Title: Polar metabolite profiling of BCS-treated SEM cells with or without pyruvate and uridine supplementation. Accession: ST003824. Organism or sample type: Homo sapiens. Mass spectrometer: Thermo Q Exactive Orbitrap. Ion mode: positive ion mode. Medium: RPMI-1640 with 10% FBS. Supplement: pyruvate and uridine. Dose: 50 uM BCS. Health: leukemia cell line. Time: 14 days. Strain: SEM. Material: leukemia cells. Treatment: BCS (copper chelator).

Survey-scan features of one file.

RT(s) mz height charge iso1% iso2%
544 485.074 2.1e5 - - -
544 393.080 2.1e5 - - -
544 322.075 1.9e5 - - -
544 388.032 1.7e5 - - -
544 374.039 1.7e5 - - -
544 293.040 1.5e5 - - -
544 876.100 1.4e5 - - -
544 233.112 1.3e5 - - -
544 335.014 6.9e4 - - -
546 97.028 3.7e5 - - -
546 92.016 3.4e5 - - -
546 861.105 1.5e5 - - -
546 289.102 1.5e5 - - -
546 292.113 1.2e5 - - -
546 171.054 1.2e5 - - -
546 437.090 9.0e4 - - -
546 140.034 7.9e4 - - -
547 111.007 5.7e5 - - -
547 413.036 2.9e5 - - -
547 374.128 2.9e5 - - -
547 272.042 2.4e5 - - -
547 214.995 2.3e5 - - -
547 362.019 1.8e5 - - -
547 240.047 1.7e5 - - -
547 154.049 1.5e5 - - -
547 758.211 1.3e5 - - -
547 324.021 1.2e5 - - -
547 321.025 1.2e5 - - -
547 207.047 1.0e5 - - -
547 117.091 9.8e4 - - -
547 228.089 8.3e4 - - -
547 460.019 6.7e4 - - -
548 72.080 5.3e5 - - -
548 338.084 3.6e5 - - -
548 200.024 3.6e5 - - -
548 85.047 3.0e5 - - -
548 500.054 2.5e5 - - -
548 248.034 2.3e5 - - -
548 310.038 2.1e5 - - -
548 218.995 1.7e5 - - -
548 633.062 1.6e5 - - -
548 120.055 1.6e5 - - -
548 367.147 1.5e5 - - -
548 516.031 1.3e5 - - -
548 201.025 9.3e4 - - -
548 128.082 9.2e4 - - -
548 439.032 9.0e4 - - -
548 177.054 8.3e4 - - -
550 232.081 5.8e5 - - -
550 430.062 4.5e5 - - -
550 377.027 1.6e5 - - -
550 570.072 1.6e5 - - -
550 291.081 1.3e5 - - -
550 316.058 1.2e5 - - -
550 502.030 1.1e5 - - -
550 436.020 9.7e4 - - -
550 127.050 7.9e4 - - -
550 89.071 7.3e4 - - -
551 159.028 5.5e5 - - -
551 146.092 5.4e5 - - -
551 147.123 3.5e5 - - -
551 375.051 3.0e5 - - -
551 182.057 2.3e5 - - -
551 85.052 2.3e5 - - -
551 258.519 2.1e5 - - -
551 147.063 2.0e5 - - -
551 80.049 1.9e5 - - -
551 588.083 1.5e5 - - -
551 478.082 9.3e4 - - -
553 386.091 2.4e5 - - -
553 536.164 1.9e5 - - -
553 507.125 1.8e5 - - -
553 258.054 1.5e5 - - -
553 124.039 1.2e5 - - -
553 191.127 1.2e5 - - -
553 428.034 1.2e5 - - -
553 189.050 8.5e4 - - -
554 87.055 5.1e5 - - -
554 220.081 3.6e5 - - -
554 112.039 2.2e5 - - -
554 367.096 1.9e5 - - -
554 847.126 1.8e5 - - -
554 178.122 1.8e5 - - -
554 75.031 1.4e5 - - -
554 575.029 1.2e5 - - -
554 200.037 1.1e5 - - -
556 368.047 2.0e5 - - -
556 391.046 1.9e5 - - -
556 172.152 1.6e5 - - -
556 167.106 1.3e5 - - -
556 73.789 1.2e5 - - -
556 175.005 1.1e5 - - -
556 118.122 1.1e5 - - -
557 158.154 5.2e5 - - -
557 130.009 4.5e5 - - -
557 391.016 4.3e5 - - -
557 73.789 3.5e5 - - -
557 130.058 3.4e5 - - -
557 523.570 2.6e5 - - -
557 542.067 2.2e5 - - -
557 198.052 1.7e5 - - -
557 431.560 1.3e5 - - -
557 161.164 1.2e5 - - -
557 376.066 1.1e5 - - -
557 552.099 1.1e5 - - -
557 315.011 7.4e4 - - -
557 73.901 6.7e4 - - -
559 190.118 2.5e5 - - -
559 276.039 2.1e5 - - -
559 377.037 1.3e5 - - -
559 138.055 1.1e5 - - -
559 280.161 1.0e5 - - -
559 228.232 9.7e4 - - -
559 72.044 9.0e4 - - -
559 417.007 8.0e4 - - -
559 83.270 6.6e4 - - -
560 567.048 5.5e5 - - -
560 364.054 4.0e5 2 33 -
560 301.113 3.9e5 - - -
560 281.061 3.2e5 - - -
560 321.091 3.0e5 - - -
560 259.092 2.5e5 - - -
560 483.107 2.3e5 - - -
560 560.054 2.2e5 - - -
560 469.068 1.7e5 - - -
560 365.103 1.7e5 - - -
560 368.548 1.4e5 - - -
560 363.170 1.3e5 - - -
560 173.091 1.3e5 - - -
560 136.112 1.2e5 - - -
560 196.012 1.2e5 - - -
560 111.055 1.1e5 - - -
560 389.009 1.1e5 - - -
562 435.018 4.5e5 - - -
562 492.113 3.7e5 - - -
562 83.060 2.9e5 - - -
562 70.028 2.3e5 - - -
562 289.054 2.0e5 - - -
562 468.044 1.8e5 - - -
562 188.055 1.7e5 - - -
562 593.039 1.5e5 - - -
562 323.016 1.5e5 - - -
562 98.023 1.4e5 - - -
562 376.085 1.3e5 - - -
562 293.195 1.2e5 - - -
562 410.071 1.1e5 - - -
562 190.049 9.9e4 - - -
562 253.179 9.2e4 - - -
562 213.087 7.0e4 - - -
563 376.036 3.9e5 - - -
563 416.065 3.6e5 - - -
563 157.060 2.7e5 - - -
563 333.101 2.4e5 - - -
563 276.070 2.1e5 - - -
563 559.054 1.9e5 - - -
563 317.077 1.7e5 - - -
563 339.101 1.6e5 - - -
563 215.066 1.3e5 - - -
563 456.060 9.3e4 - - -
563 96.044 8.2e4 - - -
563 167.081 8.1e4 - - -
563 204.086 7.3e4 - - -
563 321.015 6.0e4 - - -
563 207.047 5.9e4 - - -
565 337.092 5.8e5 - - -
565 265.111 4.0e5 - - -
565 303.081 2.8e5 - - -
565 295.112 2.7e5 - - -
565 323.143 1.8e5 - - -
565 433.106 1.6e5 - - -
565 134.044 1.5e5 - - -
565 738.128 1.4e5 - - -
565 245.076 1.3e5 - - -
565 304.113 1.2e5 - - -
565 207.061 1.2e5 - - -
565 264.070 1.1e5 - - -
565 217.081 1.0e5 - - -
565 550.064 8.2e4 - - -
565 122.071 7.9e4 - - -
565 163.071 7.8e4 - - -
565 155.045 7.0e4 - - -
566 461.015 3.4e5 - - -
566 294.081 3.4e5 - - -
566 398.014 3.3e5 - - -
566 234.076 3.0e5 - - -
566 742.087 2.8e5 - - -
566 333.105 2.8e5 - - -
566 693.129 2.2e5 - - -
566 212.052 2.2e5 - - -
566 333.068 2.2e5 - - -
566 233.026 1.9e5 - - -
566 255.058 1.9e5 - - -
566 301.052 1.8e5 - - -
566 84.043 1.5e5 - - -
566 417.042 1.3e5 - - -
566 566.057 1.2e5 - - -
566 263.073 1.2e5 - - -
566 256.012 1.0e5 - - -
568 155.042 3.3e5 - - -
568 323.107 2.7e5 - - -
568 144.065 2.2e5 - - -
568 666.128 2.1e5 - - -
568 459.069 1.6e5 - - -
568 120.044 1.5e5 - - -
568 450.102 1.5e5 - - -
568 285.068 1.2e5 - - -
568 464.118 9.3e4 - - -
568 219.995 8.3e4 - - -
568 544.174 8.1e4 - - -
568 160.096 6.0e4 - - -
569 180.086 4.2e5 - - -
569 267.097 3.8e5 - - -
569 101.059 2.2e5 - - -
569 507.112 1.6e5 - - -
569 227.102 1.1e5 - - -
569 229.081 9.1e4 - - -
569 369.052 7.9e4 - - -
569 128.070 7.8e4 - - -
569 183.101 6.5e4 - - -
569 71.085 5.0e4 - - -
571 302.097 5.2e5 1 17 -
571 227.113 2.7e5 - - -
571 358.070 2.3e5 - - -
571 256.092 1.3e5 - - -
571 421.319 8.0e4 - - -
571 285.093 5.8e4 - - -
572 144.077 2.7e5 - - -
572 100.075 1.4e5 - - -
572 79.043 1.2e5 - - -
572 377.048 9.1e4 - - -
572 146.165 7.8e4 - - -
572 461.357 7.5e4 - - -
572 250.050 7.1e4 - - -
572 130.058 7.0e4 - - -
572 300.200 6.9e4 - - -
572 125.096 6.0e4 - - -
572 139.017 5.9e4 - - -
572 188.128 5.8e4 - - -
572 154.086 4.3e4 - - -
574 192.024 2.1e5 - - -
574 228.097 9.4e4 - - -
574 179.127 7.3e4 - - -
574 112.039 6.8e4 - - -
574 294.226 6.4e4 - - -
574 559.019 4.8e4 - - -
575 317.081 4.2e5 - - -
575 371.040 3.8e5 - - -
575 537.041 2.8e5 1 25 -
575 100.087 2.4e5 - - -
575 277.102 1.7e5 - - -
575 125.071 1.2e5 - - -
575 388.110 1.2e5 - - -
575 145.097 1.1e5 - - -
575 150.076 9.6e4 - - -
575 759.212 8.0e4 - - -
575 73.065 7.7e4 - - -
575 235.153 7.7e4 - - -
575 106.086 6.9e4 - - -
575 164.143 6.2e4 - - -
575 142.122 6.2e4 - - -
575 164.103 6.0e4 - - -
575 177.090 5.8e4 - - -
575 209.153 5.7e4 - - -
575 75.055 4.9e4 - - -
577 238.044 5.4e5 - - -
577 149.057 5.3e5 - - -
577 170.042 4.1e5 - - -
577 278.086 3.9e5 - - -
577 153.070 3.2e5 - - -
577 261.071 2.9e5 - - -
577 89.055 2.5e5 - - -
577 107.065 2.1e5 - - -
577 198.052 2.0e5 - - -
577 333.058 1.7e5 - - -
577 333.175 1.7e5 - - -
577 226.037 1.6e5 - - -
577 168.123 1.4e5 - - -
577 479.129 1.3e5 - - -
577 339.063 1.1e5 - - -
577 254.018 9.4e4 - - -
577 391.191 9.1e4 - - -
577 135.060 8.6e4 - - -
577 570.120 8.1e4 - - -
577 85.052 7.6e4 - - -
577 139.111 7.1e4 - - -
577 537.165 6.6e4 - - -
577 175.090 6.4e4 - - -
577 196.060 5.8e4 - - -
577 414.004 5.3e4 - - -
578 384.113 2.0e5 - - -
578 242.076 1.8e5 - - -
578 272.171 1.1e5 - - -
578 721.500 9.5e4 - - -
578 245.112 9.5e4 - - -
578 158.165 7.8e4 - - -
578 71.085 5.5e4 - - -
578 584.142 5.4e4 - - -
580 86.096 2.3e5 - - -
580 399.128 2.3e5 - - -
580 244.165 1.5e5 - - -
580 421.109 1.2e5 - - -
580 153.091 1.1e5 - - -
580 178.024 1.1e5 - - -
580 387.137 9.8e4 - - -
580 170.092 9.6e4 - - -
580 663.449 8.5e4 - - -
580 71.072 6.5e4 - - -
580 115.050 5.4e4 - - -
581 538.133 2.5e5 - - -
581 177.159 1.3e5 - - -
581 160.133 9.9e4 - - -
581 229.198 9.1e4 - - -
581 202.180 8.3e4 - - -
581 95.060 6.2e4 - - -
581 113.071 6.2e4 - - -
583 222.029 4.8e5 - - -
583 184.138 4.6e5 - - -
583 184.059 3.8e5 - - -
583 361.088 2.2e5 - - -
583 363.186 1.5e5 - - -
583 246.155 1.1e5 - - -
583 177.106 8.5e4 - - -
583 87.104 7.6e4 - - -
583 680.472 7.4e4 - - -
583 287.221 6.0e4 - - -
583 311.075 5.5e4 - - -
583 116.143 5.3e4 - - -
584 395.158 5.9e5 1 16 -
584 98.984 5.6e5 - - -
584 158.154 3.6e5 - - -
584 263.054 3.0e5 - - -
584 516.151 2.5e5 - - -
584 242.126 2.2e5 - - -
584 582.207 1.6e5 - - -
584 166.026 9.8e4 - - -
584 353.122 8.4e4 - - -
584 295.210 7.1e4 - - -
584 97.076 6.6e4 - - -
584 462.145 6.5e4 - - -
584 368.262 6.0e4 - - -
585 86.096 3.7e5 - - -
585 284.031 1.3e5 - - -
585 419.080 1.1e5 - - -
585 305.144 9.7e4 - - -
585 460.202 8.5e4 - - -
585 158.081 7.4e4 - - -
585 166.062 7.2e4 - - -
585 198.148 7.1e4 - - -
585 77.027 6.6e4 - - -
585 247.226 6.4e4 - - -
585 127.075 5.1e4 - - -
587 92.046 1.4e5 - - -
587 80.973 1.2e5 - - -
587 169.086 1.2e5 - - -
587 91.054 9.5e4 - - -
587 150.127 8.8e4 - - -
587 174.112 8.7e4 - - -
587 160.079 8.7e4 - - -
587 299.111 7.9e4 - - -
587 290.268 7.3e4 - - -
587 177.054 6.9e4 - - -
587 211.169 6.7e4 - - -
587 168.069 6.3e4 - - -
588 264.047 2.6e5 - - -
588 263.049 2.4e5 - - -
588 369.116 2.3e5 - - -
588 88.039 2.3e5 - - -
588 186.052 2.1e5 - - -
588 71.073 1.7e5 - - -
588 298.095 1.7e5 - - -
588 264.054 1.4e5 - - -
588 660.099 1.1e5 - - -
588 272.137 1.0e5 - - -
588 116.034 9.6e4 - - -
588 187.180 8.9e4 - - -
588 893.172 8.6e4 - - -
588 685.195 7.7e4 - - -
588 172.097 7.2e4 - - -
588 285.118 7.1e4 - - -
588 276.195 6.3e4 - - -
588 214.180 6.3e4 - - -
588 178.159 6.3e4 - - -
588 352.319 5.8e4 - - -
588 136.075 4.0e4 - - -
590 710.111 4.0e5 - - -
590 345.104 1.5e5 - - -
590 398.080 1.5e5 - - -
590 132.121 1.5e5 - - -
590 148.097 7.8e4 - - -
590 713.113 7.7e4 - - -
590 760.211 7.5e4 - - -
590 165.091 7.5e4 - - -
590 121.044 6.8e4 - - -
590 70.065 6.5e4 - - -
590 95.101 6.3e4 - - -
590 156.102 6.0e4 - - -
590 118.065 5.9e4 - - -
590 71.085 5.4e4 - - -
590 123.117 4.9e4 - - -
591 691.131 4.4e5 1 19 -
